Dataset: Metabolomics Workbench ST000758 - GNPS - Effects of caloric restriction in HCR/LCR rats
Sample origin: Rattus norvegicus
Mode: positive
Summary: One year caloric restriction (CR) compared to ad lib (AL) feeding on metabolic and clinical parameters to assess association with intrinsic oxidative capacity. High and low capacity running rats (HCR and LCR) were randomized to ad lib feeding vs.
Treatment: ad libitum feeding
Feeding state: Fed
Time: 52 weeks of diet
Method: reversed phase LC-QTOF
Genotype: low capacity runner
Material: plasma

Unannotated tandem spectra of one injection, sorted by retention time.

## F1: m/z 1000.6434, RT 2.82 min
151.0978  43%
347.3163  50%
364.3396  100%
470.3217  7%
531.2631  9%
554.2547  8%
560.3652  6%
581.2230  6%
622.4080  7%
637.3067  19%
654.3131  8%
823.9839  8%
940.5147  8%
940.5575  9%
940.5710  10%
982.6271  14%
983.5276  6%
1000.6450  64%

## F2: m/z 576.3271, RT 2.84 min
104.1087  8%
119.0854  22%
133.0654  7%
184.0734  12%
263.1298  12%
367.3397  8%
385.3444  6%
397.1986  10%
411.1734  3%
461.2272  2%
517.2664  14%
517.2992  2%
520.3076  5%
531.2777  100%
558.3915  10%
559.3112  3%
559.3896  4%

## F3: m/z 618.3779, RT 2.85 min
88.0783  1%
88.0889  1%
88.1121  37%
104.1103  1%
119.0850  2%
159.1181  1%
263.1391  5%
337.2684  2%
337.2951  1%
367.3331  1%
369.3538  2%
369.3612  3%
397.1911  2%
425.3131  2%
531.2729  11%
560.3615  3%
618.3789  100%

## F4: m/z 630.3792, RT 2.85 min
100.1140  13%
119.0857  7%
133.0667  2%
177.0949  2%
184.0699  1%
220.1849  1%
235.1570  2%
263.1248  6%
307.1240  6%
367.3283  2%
397.2007  7%
411.1780  4%
496.1710  2%
531.2772  49%
571.2958  1%
571.3323  7%
600.3085  1%
630.3809  100%

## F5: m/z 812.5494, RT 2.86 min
184.0732  11%
531.2723  3%
686.4105  1%
752.4626  1%
776.5279  14%
794.5287  19%
794.5728  2%
812.5391  100%

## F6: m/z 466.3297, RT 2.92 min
142.0276  1%
155.0121  2%
184.0777  2%
239.1494  1%
268.2799  1%
294.3166  26%
312.3269  10%
392.2984  5%
413.3151  1%
423.2794  2%
431.3302  2%
431.3636  1%
448.3226  11%
449.3803  2%
464.8157  1%
466.3297  100%

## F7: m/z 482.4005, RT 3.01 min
89.0606  12%
104.1093  3%
133.0846  7%
177.1129  6%
195.1217  2%
221.1412  10%
283.1739  55%
447.3797  4%
465.3709  18%
482.4011  100%

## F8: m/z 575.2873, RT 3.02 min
143.1435  2%
223.0555  5%
271.2102  6%
279.1158  6%
321.0308  6%
335.1768  15%
377.0880  16%
433.1538  100%
451.1684  2%
575.2867  13%

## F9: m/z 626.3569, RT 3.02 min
88.1128  46%
149.0303  3%
170.1180  1%
327.0742  6%
331.2607  2%
504.2737  5%
539.2623  15%
609.3486  10%
626.3547  100%

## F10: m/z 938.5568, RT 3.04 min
119.0863  2%
184.0744  4%
221.1762  6%
250.1774  6%
266.1737  3%
362.3095  1%
391.2868  2%
397.2068  3%
406.2944  4%
408.3100  30%
531.2735  35%
553.2582  58%
878.4964  2%
879.5162  2%
880.5781  2%
920.5140  3%
920.5788  5%
938.5695  100%

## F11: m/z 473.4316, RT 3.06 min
59.0632  7%
88.0771  7%
88.1140  100%
104.1085  2%
124.9974  2%
184.0739  8%
241.2248  3%
323.1814  5%
438.3274  14%
473.4301  88%

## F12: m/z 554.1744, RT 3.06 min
184.0708  8%
185.0858  2%
207.0324  10%
223.0636  23%
266.9994  10%
281.0496  16%
285.0112  4%
297.0836  7%
299.0584  4%
355.0696  65%
371.1006  100%
420.1883  14%
519.1337  9%
519.3656  3%
537.1401  7%
537.1590  5%
552.4787  4%
554.1725  21%
